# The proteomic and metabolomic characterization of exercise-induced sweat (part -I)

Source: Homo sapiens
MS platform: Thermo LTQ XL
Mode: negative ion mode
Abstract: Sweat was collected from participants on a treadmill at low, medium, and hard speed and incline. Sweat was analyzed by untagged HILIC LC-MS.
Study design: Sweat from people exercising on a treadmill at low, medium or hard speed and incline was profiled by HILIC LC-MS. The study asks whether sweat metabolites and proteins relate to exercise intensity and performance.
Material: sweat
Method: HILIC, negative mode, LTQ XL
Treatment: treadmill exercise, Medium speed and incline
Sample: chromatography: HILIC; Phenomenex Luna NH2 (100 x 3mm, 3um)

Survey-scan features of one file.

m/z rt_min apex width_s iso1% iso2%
122.037 11.12 2.0e4 2 - -
146.962 11.14 2.1e4 3 - -
111.020 11.15 1.8e4 5 - -
120.057 11.17 2.2e4 8 - -
135.030 11.17 2.1e4 4 - -
129.056 11.18 1.9e4 5 - -
104.035 11.22 1.8e4 3 - -
129.031 11.23 2.1e4 5 - -
107.037 11.24 1.8e4 2 - -
136.052 11.25 4.8e4 52 - -
122.037 11.25 2.3e4 8 - -
108.021 11.25 2.2e4 4 - -
135.031 11.27 2.6e4 12 - -
134.036 11.27 3.5e4 42 - -
125.036 11.29 1.9e4 2 - -
110.037 11.30 1.6e4 1 - -
115.040 11.32 1.3e4 2 - -
106.041 11.32 8.1e5 70 - -
120.057 11.32 3.6e4 5 - -
111.020 11.32 2.5e4 5 - -
104.036 11.33 2.3e4 6 - -
128.035 11.36 1.5e4 1 - -
107.026 11.37 4.3e4 2 - -
186.807 11.38 2.9e4 4 - -
114.020 11.40 4.0e4 1 - -
129.057 11.42 2.1e4 2 - -
111.021 11.44 2.2e4 2 - -
125.036 11.44 1.7e4 1 - -
114.020 11.46 2.5e4 4 - -
145.052 11.46 3.1e4 10 - -
108.021 11.46 1.9e4 4 - -
123.021 11.46 1.6e4 2 - -
140.987 11.46 1.7e4 2 - -
104.036 11.49 2.5e4 3 - -
186.817 11.49 2.2e4 1 - -
135.030 11.50 2.5e4 8 - -
125.036 11.52 1.7e4 3 - -
123.020 11.52 1.6e4 2 - -
111.020 11.53 2.8e4 4 - -
129.057 11.54 1.4e4 1 - -
108.021 11.54 1.8e4 2 - -
114.020 11.55 2.5e4 2 - -
122.037 11.55 2.4e4 10 - -
128.960 11.57 4.3e4 8 - -
129.056 11.58 2.0e4 5 - -
104.036 11.59 2.0e4 3 - -
114.020 11.60 2.3e4 5 - -
108.021 11.60 1.9e4 2 - -
120.057 11.62 2.1e4 2 - -
145.052 11.65 1.9e4 1 - -
129.056 11.68 2.5e4 7 - -
107.045 11.71 3.0e4 20 - -
135.030 11.72 2.5e4 7 - -
128.053 11.76 1.9e4 5 - -
145.052 11.82 2.2e4 3 - -
129.056 11.83 2.2e4 4 - -
134.036 11.84 1.8e4 4 - -
104.036 11.84 2.0e4 5 - -
135.031 11.85 3.1e4 6 - -
107.025 11.88 3.0e4 5 - -
114.020 11.88 1.9e4 2 - -
186.810 11.89 2.3e4 3 - -
134.036 11.91 2.2e4 3 - -
135.030 11.92 2.1e4 3 - -
104.036 11.94 2.2e4 5 - -
186.792 12.01 1.8e4 2 - -
109.041 12.01 4.1e4 2 - -
129.056 12.03 2.1e4 2 - -
136.052 12.03 2.6e4 7 - -
114.020 12.07 1.9e4 1 - -
140.986 12.07 1.8e4 2 - -
109.041 12.07 3.4e4 5 - -
166.015 12.08 1.6e4 2 - -
129.056 12.09 2.1e4 3 - -
134.037 12.09 1.7e4 3 - -
174.957 12.10 2.9e4 3 - -
186.805 12.11 1.8e4 2 - -
135.031 12.15 2.3e4 2 - -
109.041 12.16 2.6e4 7 - -
129.056 12.16 2.5e4 4 - -
174.957 12.16 2.3e4 3 - -
104.036 12.18 1.8e4 5 - -
135.030 12.20 3.0e4 7 - -
128.053 12.26 1.9e4 2 - -
100.961 12.26 2.4e4 7 - -
107.026 12.31 1.3e4 1 - -
104.036 12.35 2.1e4 2 - -
186.794 12.41 2.1e4 2 - -
186.799 12.46 2.9e4 5 - -
121.030 12.47 3.3e4 59 - -
135.030 12.48 3.4e4 2 - -
186.812 12.54 2.4e4 2 - -
140.987 12.59 2.0e4 5 - -
104.036 12.59 1.8e4 3 - -
186.806 12.67 2.5e4 2 - -
140.987 12.75 2.6e4 6 - -
135.030 12.76 3.2e4 16 - -
128.961 12.82 2.2e4 2 - -
140.987 12.84 2.8e4 3 - -
129.056 12.91 4.2e4 2 - -
128.960 12.94 2.7e4 2 - -
140.987 12.99 2.5e4 4 - -
186.813 13.00 2.7e4 2 - -
135.030 13.01 3.2e4 3 - -
166.015 13.01 2.1e4 2 - -
100.961 13.04 6.6e4 11 - -
140.987 13.04 4.2e4 2 - -
135.030 13.08 3.7e4 6 - -
128.960 13.09 1.8e4 1 - -
121.030 13.11 2.9e4 7 - -
140.987 13.12 2.9e4 3 - -
140.986 13.19 3.0e4 4 - -
121.030 13.23 2.8e4 8 - -
166.015 13.24 2.2e4 2 - -
135.031 13.29 3.1e4 10 - -
140.986 13.30 2.2e4 3 - -
186.793 13.31 2.0e4 2 - -
186.813 13.33 3.3e4 2 - -
128.960 13.38 2.1e4 2 - -
135.030 13.38 3.6e4 9 - -
121.030 13.42 2.1e4 3 - -
186.803 13.44 3.5e4 1 - -
115.041 13.46 1.9e4 2 - -
186.810 13.54 3.3e4 2 - -
135.030 13.54 3.3e4 3 - -
128.960 13.61 2.3e4 5 - -
121.030 13.65 2.4e4 4 - -
186.822 13.67 2.5e4 2 - -
186.813 13.70 3.3e4 2 - -
115.040 13.76 2.4e4 2 - -
257.071 13.78 3.2e4 3 - -
121.030 13.78 2.8e4 3 - -
186.818 13.82 2.5e4 1 - -
257.069 13.83 2.9e4 1 - -
140.986 13.84 2.1e4 2 - -
128.960 13.84 2.4e4 2 - -
135.030 13.86 3.1e4 7 - -
257.068 13.90 2.4e4 1 - -
135.030 13.91 2.8e4 5 - -
186.813 13.92 3.1e4 2 - -
257.070 13.93 3.2e4 2 - -
166.015 13.95 2.3e4 3 - -
186.804 13.96 2.6e4 2 - -
129.056 13.97 4.3e4 41 - -
128.960 13.98 2.5e4 3 - -
140.987 14.01 1.7e4 1 - -
186.800 14.02 2.3e4 2 - -
121.030 14.03 2.6e4 1 - -
128.960 14.04 2.9e4 3 - -
257.070 14.06 3.2e4 6 - -
129.056 14.09 3.4e4 5 - -
121.030 14.10 3.1e4 5 - -
135.030 14.16 3.8e4 6 - -
257.071 14.17 3.1e4 5 - -
128.960 14.23 2.4e4 2 - -
135.030 14.29 2.5e4 1 - -
128.960 14.30 2.8e4 1 - -
186.808 14.33 2.7e4 2 - -
135.031 14.34 3.1e4 5 - -
193.054 14.35 2.2e4 2 - -
106.041 14.36 1.4e5 3 - -
121.030 14.40 2.8e4 9 - -
186.820 14.42 2.7e4 3 - -
186.797 14.45 2.8e4 1 - -
115.041 14.47 1.9e4 2 - -
128.960 14.50 2.6e4 2 - -
257.070 14.51 3.5e4 5 - -
135.031 14.53 3.6e4 5 - -
186.817 14.54 2.7e4 1 - -
129.056 14.55 4.5e4 16 - -
121.030 14.58 3.2e4 2 - -
135.031 14.59 3.5e4 7 - -
186.808 14.64 3.5e4 2 - -
128.960 14.69 3.7e4 3 - -
257.071 14.70 3.8e4 3 - -
186.813 14.75 3.0e4 3 - -
135.030 14.77 2.5e4 4 - -
186.793 14.78 2.6e4 2 - -
121.030 14.79 2.9e4 3 - -
129.056 14.81 4.2e4 24 - -
247.043 14.84 2.8e4 1 - -
257.070 14.85 4.5e4 17 - -
135.030 14.89 3.2e4 3 - -
247.041 14.90 1.8e4 1 - -
135.030 15.03 3.3e4 6 - -
128.960 15.03 3.2e4 5 - -
257.071 15.06 3.4e4 6 - -
135.030 15.11 3.8e4 3 - -
135.030 15.18 3.9e4 5 - -
186.804 15.19 2.5e4 1 - -
186.812 15.26 3.5e4 4 - -
128.960 15.26 3.5e4 1 - -
121.030 15.29 2.2e4 3 - -
106.041 15.32 1.3e5 5 - -
129.056 15.33 3.5e4 9 - -
257.070 15.35 4.1e4 10 - -
135.030 15.36 3.5e4 6 - -
129.056 15.36 3.2e4 2 - -
128.960 15.41 2.4e4 2 - -
257.070 15.43 4.6e4 4 - -
135.030 15.43 2.7e4 3 - -
186.808 15.43 3.3e4 3 - -
135.030 15.47 2.5e4 1 - -
129.056 15.48 3.9e4 13 - -
257.071 15.48 3.1e4 2 - -
128.960 15.48 3.2e4 3 - -
186.803 15.53 2.8e4 2 - -
121.029 15.53 2.6e4 2 - -
135.030 15.54 3.5e4 6 - -
257.070 15.54 3.4e4 4 - -
186.814 15.62 3.3e4 3 - -
128.960 15.66 3.7e4 9 - -
186.812 15.70 3.8e4 2 - -
121.030 15.72 2.5e4 4 - -
135.030 15.72 2.6e4 2 - -
166.014 15.73 2.0e4 2 - -
128.960 15.75 2.9e4 6 - -
186.803 15.75 2.3e4 1 - -
193.055 15.76 2.1e4 2 - -
166.016 15.78 2.5e4 2 - -
193.053 15.81 2.6e4 2 - -
257.070 15.87 3.7e4 11 - -
129.056 15.92 3.9e4 14 - -
128.960 15.95 3.8e4 1 - -
186.805 15.98 3.5e4 2 - -
128.960 15.99 2.9e4 3 - -
257.070 16.00 2.9e4 1 - -
166.015 16.06 3.3e4 7 - -
121.030 16.07 2.5e4 1 - -
128.960 16.09 3.0e4 4 - -
100.961 16.13 6.0e4 14 - -
186.807 16.15 3.1e4 2 - -
129.056 16.19 3.2e4 7 - -
121.030 16.19 2.8e4 2 - -
128.960 16.20 3.3e4 3 - -
257.070 16.22 3.7e4 9 - -
186.804 16.24 2.8e4 1 - -
135.030 16.29 2.6e4 3 - -
186.789 16.30 4.6e4 2 - -
186.806 16.31 3.6e4 2 - -
128.960 16.37 3.4e4 4 - -
186.800 16.39 2.9e4 2 - -
135.030 16.39 2.8e4 1 - -
166.015 16.41 2.8e4 3 - -
257.070 16.41 4.8e4 7 - -
186.801 16.44 3.3e4 1 - -
129.056 16.45 3.5e4 14 - -
129.056 16.56 3.6e4 5 - -
135.030 16.57 2.8e4 1 - -
186.805 16.58 3.3e4 3 - -
257.070 16.61 3.8e4 12 - -
166.016 16.64 3.0e4 3 - -
128.960 16.66 4.1e4 17 - -
186.820 16.70 2.8e4 3 - -
129.056 16.73 3.4e4 9 - -
128.960 16.74 3.9e4 3 - -
166.015 16.74 2.6e4 6 - -
128.960 16.83 3.5e4 3 - -
137.010 16.88 2.5e4 2 - -
129.056 16.89 3.5e4 3 - -
128.960 16.91 3.0e4 3 - -
100.961 16.92 4.8e4 45 - -
257.070 16.92 3.7e4 3 - -
129.056 16.94 3.8e4 4 - -
257.070 16.99 3.6e4 6 - -
186.813 16.99 3.9e4 4 - -
166.015 17.01 2.6e4 2 - -
186.816 17.02 2.9e4 2 - -
135.030 17.02 2.6e4 2 - -
128.960 17.02 3.7e4 6 - -
186.814 17.07 3.3e4 4 - -
257.070 17.10 4.5e4 5 - -
128.960 17.12 3.8e4 6 - -
186.829 17.17 2.8e4 2 - -
257.069 17.18 4.1e4 2 - -
128.960 17.18 3.3e4 3 - -
128.960 17.34 4.1e4 11 - -
129.056 17.35 3.7e4 5 - -
257.070 17.38 4.1e4 20 - -
129.056 17.46 3.8e4 2 - -
186.793 17.46 2.5e4 3 - -
121.030 17.54 2.4e4 2 - -
100.961 17.56 4.5e4 27 - -
129.056 17.59 2.9e4 1 - -
128.960 17.64 3.9e4 4 - -
129.056 17.64 2.9e4 2 - -
186.813 17.66 3.6e4 2 - -
257.070 17.67 4.7e4 25 - -
186.802 17.68 2.3e4 2 - -
128.960 17.70 4.0e4 3 - -
129.056 17.70 3.4e4 2 - -
135.030 17.80 2.6e4 1 - -
129.056 17.86 2.8e4 5 - -
186.808 17.87 2.9e4 2 - -
129.057 17.95 2.6e4 2 - -
100.961 17.96 3.5e4 4 - -
128.960 17.99 4.1e4 16 - -
129.056 17.99 2.7e4 4 - -
193.054 18.00 3.4e4 2 - -
135.031 18.02 2.6e4 3 - -
128.960 18.05 3.5e4 3 - -
100.961 18.06 3.5e4 5 - -
257.070 18.08 4.2e4 2 - -
129.056 18.12 3.1e4 3 - -
100.962 18.13 2.9e4 1 - -
128.960 18.14 3.7e4 4 - -
186.804 18.18 2.4e4 3 - -
257.070 18.23 4.0e4 8 - -
128.960 18.25 3.5e4 6 - -
186.810 18.28 3.2e4 2 - -
100.961 18.29 4.2e4 12 - -
128.960 18.30 3.9e4 15 - -
100.961 18.42 3.4e4 2 - -
257.070 18.45 3.4e4 3 - -
129.056 18.46 2.9e4 6 - -
257.070 18.53 3.8e4 4 - -
186.799 18.54 3.7e4 2 - -
129.056 18.58 2.6e4 1 - -
186.803 18.60 3.3e4 1 - -
257.071 18.63 4.1e4 6 - -
128.960 18.63 3.7e4 5 - -
129.056 18.64 2.9e4 3 - -
186.809 18.66 2.9e4 2 - -
129.056 18.68 2.8e4 2 - -
129.056 18.82 3.2e4 3 - -
128.960 18.82 3.4e4 10 - -
100.961 18.94 4.1e4 11 - -
129.056 19.00 2.8e4 2 - -
186.807 19.06 3.2e4 4 - -
129.056 19.13 2.3e4 1 - -
257.070 19.15 4.4e4 7 - -
186.799 19.16 3.3e4 2 - -
129.056 19.18 3.3e4 3 - -
257.070 19.22 3.5e4 5 - -
100.961 19.28 3.8e4 9 - -
128.960 19.32 4.2e4 30 - -
186.809 19.32 2.7e4 1 - -
257.070 19.33 4.8e4 12 - -
121.030 19.33 2.4e4 3 - -
129.057 19.34 2.3e4 2 - -
186.802 19.42 2.5e4 1 - -
100.961 19.47 4.2e4 5 - -
128.960 19.53 4.0e4 37 - -
121.029 19.56 2.3e4 1 - -
129.056 19.59 2.1e4 3 - -
193.054 19.70 2.5e4 2 - -
129.056 19.74 2.4e4 1 - -
186.795 19.76 2.4e4 2 - -
100.961 19.76 4.1e4 11 - -
186.811 19.84 2.7e4 2 - -
257.070 19.84 4.4e4 23 - -
186.804 19.87 3.5e4 1 - -
129.056 19.88 3.3e4 2 - -
257.070 19.92 4.2e4 16 - -
100.961 19.94 3.6e4 4 - -
186.801 19.95 3.2e4 3 - -
193.054 19.97 2.9e4 2 - -
186.787 20.07 2.8e4 1 - -
128.960 20.10 4.0e4 16 - -
257.069 20.22 3.7e4 3 - -
128.960 20.30 3.8e4 15 - -
186.815 20.34 2.7e4 3 - -
137.009 20.34 2.0e4 2 - -
257.070 20.36 4.0e4 14 - -
186.824 20.37 2.1e4 3 - -
129.056 20.39 2.5e4 5 - -
257.070 20.53 4.6e4 3 - -
129.056 20.53 2.6e4 4 - -
193.055 20.54 3.0e4 4 - -
186.805 20.55 3.5e4 2 - -
128.960 20.57 3.4e4 1 - -
186.801 20.57 2.9e4 1 - -
128.960 20.60 4.5e4 9 - -
193.055 20.61 2.3e4 1 - -
129.056 20.72 2.5e4 3 - -
186.809 20.76 3.0e4 1 - -
193.054 20.80 3.0e4 2 - -
128.960 20.85 3.4e4 7 - -
129.056 20.95 2.2e4 2 - -
257.070 21.04 5.1e4 30 - -
129.056 21.06 2.5e4 3 - -
100.961 21.14 3.9e4 36 - -
128.960 21.14 4.0e4 34 - -
121.030 21.15 2.3e4 1 - -
193.054 21.17 2.4e4 2 - -
186.798 21.19 2.9e4 2 - -
129.056 21.27 3.1e4 2 - -
193.053 21.28 2.1e4 3 - -
129.056 21.33 1.9e4 1 - -
186.798 21.34 2.4e4 2 - -
186.807 21.37 2.9e4 2 - -
193.054 21.38 2.1e4 2 - -
100.961 21.42 3.9e4 6 - -
